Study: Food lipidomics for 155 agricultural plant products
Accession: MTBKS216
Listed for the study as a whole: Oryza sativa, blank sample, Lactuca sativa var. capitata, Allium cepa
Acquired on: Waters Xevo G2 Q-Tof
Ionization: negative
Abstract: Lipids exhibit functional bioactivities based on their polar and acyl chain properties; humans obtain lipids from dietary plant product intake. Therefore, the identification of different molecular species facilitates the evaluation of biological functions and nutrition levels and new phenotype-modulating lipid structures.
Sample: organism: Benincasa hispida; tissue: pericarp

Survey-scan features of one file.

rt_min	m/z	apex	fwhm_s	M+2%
12.42	732.434	1.9e2	2	-
12.44	693.447	6.0e2	4	-
12.45	257.817	1.9e2	2	-
12.46	320.715	3.7e2	2	-
12.46	121.028	2.2e2	2	-
12.46	669.459	5.1e2	4	-
12.46	322.714	3.9e2	6	-
12.46	243.902	3.2e2	2	-
12.46	127.052	2.2e2	2	-
12.46	113.000	1.7e2	2	-
12.47	243.899	4.2e2	2	-
12.47	160.892	4.0e2	2	-
12.47	142.879	3.8e2	2	-
12.47	123.052	2.7e2	1	-
12.47	669.450	5.9e2	3	-
12.47	696.459	2.8e2	1	-
12.47	732.435	2.3e2	2	-
12.47	127.049	2.1e2	5	-
12.48	195.808	4.6e2	3	-
12.48	756.447	3.3e2	5	-
12.48	691.443	3.1e2	3	-
12.49	261.895	2.2e2	2	-
12.50	219.841	2.4e2	2	-
12.50	187.942	2.1e2	4	-
12.50	135.056	1.8e2	2	-
12.52	231.935	3.4e2	2	-
12.52	696.481	2.5e2	3	-
12.53	146.966	6.2e2	2	-
12.53	139.005	1.7e2	4	-
12.53	137.032	2.9e2	3	-
12.53	144.883	2.6e2	5	-
12.54	142.882	3.6e2	3	-
12.54	669.450	5.4e2	3	-
12.54	691.432	3.7e2	3	-
12.54	119.948	2.0e2	3	-
12.54	173.115	2.0e2	2	-
12.55	195.814	2.2e2	2	-
12.55	732.450	2.0e2	4	-
12.55	136.055	1.9e2	2	-
12.56	320.715	5.3e2	2	-
12.56	197.807	4.0e2	1	-
12.56	150.067	2.4e2	5	-
12.56	696.472	2.4e2	4	-
12.56	138.018	2.0e2	2	-
12.56	123.059	1.7e2	3	-
12.57	182.862	2.2e2	1	-
12.57	109.037	4.8e2	2	-
12.57	187.944	2.9e2	2	-
12.57	199.804	2.4e2	4	-
12.57	119.945	1.8e2	2	-
12.58	669.445	6.0e2	2	-
12.58	221.841	1.7e2	3	-
12.58	197.810	3.2e2	2	-
12.58	261.888	1.9e2	2	-
12.59	106.041	2.2e2	3	-
12.59	162.891	2.3e2	1	-
12.60	694.460	4.1e2	2	-
12.60	122.039	3.5e2	2	-
12.60	124.051	2.4e2	2	-
12.60	136.053	1.8e2	6	-
12.60	299.197	2.4e2	2	-
12.61	159.893	2.2e2	1	-
12.61	142.886	2.2e2	4	-
12.62	219.846	5.2e2	2	-
12.62	322.713	3.5e2	3	-
12.62	243.958	2.4e2	2	-
12.62	318.722	1.8e2	4	-
12.62	729.404	1.7e2	2	-
12.63	672.473	3.9e2	2	-
12.63	142.881	3.1e2	7	-
12.63	243.899	3.5e2	2	-
12.63	756.448	3.0e2	3	-
12.64	124.055	1.8e2	2	-
12.64	734.450	2.3e2	4	-
12.64	139.007	1.9e2	2	-
12.65	322.720	3.3e2	3	-
12.65	670.460	2.3e2	2	-
12.65	148.054	2.8e2	4	-
12.65	324.717	2.7e2	3	-
12.65	106.043	1.9e2	1	-
12.66	221.839	2.4e2	2	-
12.66	697.470	2.4e2	2	-
12.66	106.036	2.0e2	2	-
12.67	320.716	3.6e2	3	-
12.67	123.057	3.0e2	3	-
12.67	694.450	3.0e2	5	-
12.67	187.943	2.3e2	4	-
12.67	195.811	1.8e2	2	-
12.68	127.053	2.2e2	4	-
12.68	197.813	5.0e2	3	-
12.69	146.966	4.6e2	7	-
12.69	255.824	2.4e2	3	-
12.69	121.044	1.8e2	2	-
12.69	286.754	2.5e2	2	-
12.69	691.441	2.4e2	2	-
12.69	134.037	2.2e2	4	-
12.70	142.880	3.2e2	2	-
12.70	322.716	3.4e2	3	-
12.70	320.720	3.0e2	3	-
12.70	221.842	2.6e2	1	-
12.71	754.422	3.0e2	4	-
12.71	697.483	4.5e2	2	-
12.71	124.053	2.1e2	4	-
12.72	696.475	5.4e2	2	-
12.73	101.936	2.1e2	4	-
12.73	144.884	3.1e2	5	-
12.74	694.452	3.4e2	4	-
12.74	758.461	2.5e2	3	-
12.74	243.900	5.4e2	4	-
12.74	136.052	1.8e2	2	-
12.74	123.056	1.8e2	2	-
12.75	197.807	3.7e2	4	-
12.75	142.885	2.6e2	1	-
12.75	195.814	2.0e2	6	-
12.75	138.019	2.0e2	1	-
12.75	199.804	1.7e2	2	-
12.76	137.010	4.5e2	1	-
12.76	670.455	3.5e2	5	-
12.76	124.052	2.6e2	2	-
12.76	107.025	2.0e2	2	-
12.76	673.473	4.2e2	1	-
12.76	756.442	2.0e2	2	-
12.77	160.845	2.1e2	2	-
12.77	732.453	1.8e2	3	-
12.77	732.416	1.8e2	2	-
12.77	324.714	2.0e2	6	-
12.78	696.462	4.5e2	3	-
12.79	670.450	4.9e2	3	-
12.79	120.055	2.4e2	2	-
12.79	691.437	4.1e2	5	-
12.79	107.027	2.5e2	4	-
12.79	195.810	1.8e2	2	-
12.79	732.443	1.8e2	3	-
12.80	767.414	2.1e2	2	-
12.80	119.026	1.7e2	2	-
12.80	320.714	3.8e2	2	-
12.81	216.881	2.4e2	2	-
12.81	299.197	2.2e2	3	-
12.81	221.840	3.6e2	4	-
12.81	106.041	3.3e2	2	-
12.81	734.464	2.1e2	2	-
12.82	144.880	3.5e2	3	-
12.82	160.838	2.8e2	2	-
12.82	694.461	4.3e2	4	-
12.82	692.434	2.3e2	5	-
12.83	650.873	1.8e2	3	-
12.83	320.718	3.2e2	2	-
12.83	136.057	2.3e2	2	-
12.83	699.492	2.2e2	6	-
12.84	121.039	2.0e2	4	-
12.84	320.712	3.9e2	2	-
12.84	189.860	2.8e2	3	-
12.84	197.806	2.3e2	2	-
12.85	324.717	1.7e2	2	-
12.85	318.721	1.7e2	2	-
12.85	158.977	5.9e2	2	-
12.85	146.966	3.9e2	3	-
12.85	216.881	3.3e2	1	-
12.86	174.959	3.5e2	1	-
12.86	191.855	3.3e2	2	-
12.86	221.844	2.7e2	1	-
12.87	243.897	2.6e2	2	-
12.87	137.009	2.7e2	3	-
12.87	694.450	4.4e2	4	-
12.87	100.933	3.7e2	4	-
12.87	257.819	3.5e2	2	-
12.88	692.416	2.0e2	2	-
12.89	187.865	2.0e2	2	-
12.90	696.465	3.0e2	6	-
12.90	182.840	1.9e2	6	-
12.90	136.051	1.9e2	2	-
12.90	162.839	2.2e2	4	-
12.91	672.461	4.8e2	5	-
12.91	216.877	2.2e2	3	-
12.93	134.038	2.4e2	3	-
12.93	324.717	2.1e2	2	-
12.93	127.049	1.8e2	3	-
12.93	187.859	3.3e2	2	-
12.93	304.917	3.0e2	2	-
12.93	130.968	1.7e2	3	-
12.93	162.844	3.7e2	2	-
12.93	673.473	2.1e2	2	-
12.94	146.967	5.4e2	4	-
12.94	106.040	2.0e2	2	-
12.94	219.846	4.0e2	5	-
12.95	322.716	5.4e2	4	-
12.95	123.057	2.4e2	2	-
12.95	699.505	1.7e2	3	-
12.95	695.474	6.2e2	2	-
12.95	144.878	3.2e2	3	-
12.95	130.040	1.8e2	3	-
12.95	162.842	2.6e2	2	-
12.96	134.034	2.3e2	4	-
12.96	121.039	2.0e2	4	-
12.96	146.964	5.1e2	3	-
12.96	322.720	2.6e2	3	-
12.96	119.024	1.9e2	3	-
12.96	324.711	1.9e2	5	-
12.96	191.858	1.7e2	1	-
12.97	160.843	2.6e2	6	-
12.97	100.933	2.5e2	4	-
12.97	134.038	3.5e2	1	-
12.97	189.861	3.0e2	1	-
12.97	106.043	2.0e2	2	-
12.98	219.846	4.4e2	9	-
12.98	142.886	1.7e2	2	-
12.98	224.897	2.3e2	1	-
12.99	696.461	3.1e2	2	-
12.99	144.882	2.9e2	3	-
13.00	107.024	2.1e2	5	-
13.00	221.839	3.2e2	2	-
13.00	142.883	2.8e2	4	-
13.00	673.465	2.6e2	3	-
13.00	180.919	2.3e2	3	-
13.01	110.037	2.2e2	2	-
13.01	695.468	5.3e2	7	-
13.01	221.846	4.1e2	3	-
13.02	694.452	5.0e2	3	-
13.03	672.479	4.5e2	2	-
13.03	693.456	4.5e2	3	-
13.03	160.847	2.3e2	1	-
13.03	141.871	2.3e2	3	-
13.03	137.012	2.2e2	4	-
13.03	125.037	1.7e2	1	-
13.03	146.966	5.5e2	6	-
13.04	696.471	2.2e2	3	-
13.04	188.973	1.8e2	3	-
13.05	322.714	4.6e2	4	-
13.05	189.860	3.6e2	4	-
13.05	697.469	2.0e2	3	-
13.05	670.455	3.1e2	4	-
13.06	669.450	3.0e2	2	-
13.06	130.043	1.9e2	1	-
13.06	693.449	3.9e2	3	-
13.06	130.967	1.9e2	4	-
13.06	187.862	3.7e2	4	-
13.07	320.716	6.3e2	5	-
13.07	124.054	2.2e2	3	-
13.09	671.468	6.0e2	2	-
13.10	148.050	2.8e2	3	-
13.10	324.715	1.8e2	2	-
13.10	160.838	4.1e2	2	-
13.10	134.865	2.1e2	4	-
13.10	263.892	1.7e2	2	-
13.10	162.842	5.1e2	5	-
13.10	255.824	3.2e2	2	-
13.10	691.429	2.9e2	1	-
13.11	121.040	2.6e2	2	-
13.11	132.866	2.5e2	4	-
13.11	306.938	1.8e2	2	-
13.11	132.871	3.6e2	3	-
13.11	180.924	3.5e2	2	-
13.11	134.037	1.8e2	1	-
13.12	696.459	3.2e2	3	-
13.12	671.457	5.5e2	2	-
13.12	322.713	4.0e2	2	-
13.13	694.462	2.3e2	2	-
13.13	221.842	3.3e2	7	-
13.13	695.465	2.1e2	3	-
13.14	219.844	5.2e2	2	-
13.14	160.842	4.9e2	6	-
13.14	669.444	3.1e2	4	-
13.14	143.862	2.8e2	2	-
13.14	321.911	2.3e2	2	-
13.14	130.041	2.2e2	3	-
13.15	197.808	2.5e2	2	-
13.15	243.905	2.3e2	2	-
13.15	223.842	2.1e2	2	-
13.15	695.489	1.7e2	2	-
13.16	216.880	2.1e2	2	-
13.17	219.847	5.2e2	2	-
13.17	168.890	2.3e2	4	-
13.17	144.882	3.6e2	5	-
13.17	180.928	3.4e2	2	-
13.17	182.837	2.4e2	3	-
13.18	141.874	3.6e2	2	-
13.19	164.836	2.5e2	2	-
13.19	102.951	1.7e2	2	-
13.19	132.867	4.2e2	3	-
13.19	174.955	3.9e2	3	-
13.19	142.883	3.2e2	2	-
13.19	693.456	2.7e2	5	-
13.20	160.844	4.0e2	4	-
13.20	219.843	3.5e2	2	-
13.20	669.455	2.7e2	2	-
13.20	671.469	2.3e2	1	-
13.20	134.039	1.9e2	4	-
13.20	195.809	4.6e2	1	-
13.20	255.829	1.8e2	2	-
13.21	141.866	4.2e2	2	-
13.21	322.718	3.0e2	2	-
13.21	163.023	2.2e2	2	-
13.21	148.050	1.8e2	3	-
13.22	164.836	2.2e2	3	-
13.23	178.979	2.1e2	2	-
13.23	219.847	3.7e2	2	-
13.23	182.923	3.5e2	4	-
13.23	137.011	2.0e2	2	-
13.23	107.025	1.9e2	2	-
13.24	671.461	4.5e2	2	-
13.24	221.840	3.4e2	3	-
13.24	144.879	2.9e2	2	-
13.24	174.960	1.9e2	3	-
13.25	195.807	2.3e2	2	-
13.25	341.047	1.8e2	2	-
13.25	189.859	4.6e2	8	-
13.25	141.869	3.5e2	3	-
13.25	168.888	2.4e2	2	-
13.25	203.941	1.7e2	3	-
13.26	136.861	2.0e2	1	-
13.27	146.967	3.6e2	2	-
13.27	136.866	2.6e2	2	-
13.28	320.719	3.3e2	2	-
13.28	693.456	2.8e2	3	-
13.28	137.012	1.9e2	2	-
13.28	216.876	1.8e2	3	-
13.29	180.925	5.9e2	3	-
13.29	232.766	1.9e2	4	-
13.30	141.869	2.3e2	4	-
13.30	341.050	2.0e2	3	-
13.30	162.840	4.0e2	2	-
13.30	214.880	3.6e2	5	-
13.30	174.955	3.0e2	4	-
13.31	669.449	2.6e2	2	-
13.31	142.883	2.5e2	3	-
13.31	168.907	2.3e2	1	-
13.31	195.810	4.1e2	4	-
13.31	182.924	3.5e2	3	-
13.31	136.050	2.5e2	2	-
13.32	134.033	2.4e2	3	-
13.32	197.810	4.0e2	5	-
13.32	146.967	2.1e2	2	-
13.32	178.977	1.7e2	8	-
13.33	278.739	4.9e2	2	-
13.33	693.447	2.9e2	2	-
13.33	106.039	3.4e2	2	-
13.33	125.871	2.0e2	3	-
13.33	142.885	1.9e2	2	-
13.34	341.043	2.2e2	2	-
13.34	182.956	1.7e2	2	-
13.35	189.858	3.7e2	9	-
13.35	180.920	5.7e2	1	-
13.35	320.715	3.7e2	2	-
13.35	276.740	2.2e2	3	-
13.35	221.839	2.0e2	2	-
13.35	122.898	1.7e2	2	-
13.35	182.923	4.7e2	3	-
13.35	243.904	2.3e2	3	-
13.36	243.897	3.1e2	2	-
13.36	146.967	4.2e2	1	-
13.36	695.470	3.3e2	2	-
13.36	136.865	3.2e2	4	-
13.36	210.948	3.2e2	3	-
13.37	278.736	3.1e2	2	-
13.37	197.811	2.6e2	2	-
13.37	206.972	2.4e2	2	-
13.38	180.924	5.3e2	4	-
13.38	203.939	2.2e2	2	-
13.38	142.882	2.5e2	2	-
13.39	134.866	5.6e2	13	-
13.39	221.841	5.3e2	2	-
13.39	671.462	3.8e2	1	-
13.39	232.764	3.0e2	5	-
13.39	123.056	2.1e2	4	-
13.40	136.052	2.7e2	5	-
13.40	141.864	2.2e2	3	-
13.41	322.715	3.8e2	2	-
13.41	195.904	1.7e2	3	-
13.41	187.862	5.8e2	1	-
13.41	124.050	3.1e2	2	-
13.42	137.013	2.2e2	2	-
13.43	197.804	4.1e2	2	-
13.43	210.951	3.0e2	4	-
13.43	199.807	2.5e2	4	-
13.44	141.870	4.1e2	2	-
13.44	257.822	3.0e2	1	-
13.44	168.890	2.7e2	4	-
13.44	214.881	2.6e2	2	-
13.44	223.799	2.4e2	3	-
13.44	195.809	4.1e2	2	-
13.44	297.870	2.7e2	2	-
13.44	134.034	1.7e2	3	-
13.45	132.869	6.3e2	13	-
13.45	187.864	6.2e2	2	-
13.45	221.842	4.6e2	6	-
13.45	162.840	3.3e2	6	-
13.45	234.761	1.8e2	3	-
13.45	180.924	5.1e2	1	-
13.45	197.809	4.9e2	1	-
13.45	146.963	2.0e2	4	-
13.46	255.822	3.0e2	1	-
13.46	205.916	1.8e2	2	-
13.47	134.865	6.2e2	2	-
13.47	187.858	3.5e2	2	-
13.47	187.861	4.4e2	3	-
13.47	232.761	3.3e2	2	-
13.47	143.870	2.1e2	1	-
13.47	178.972	1.8e2	1	-
13.48	160.842	4.2e2	5	-
13.48	257.813	2.1e2	1	-
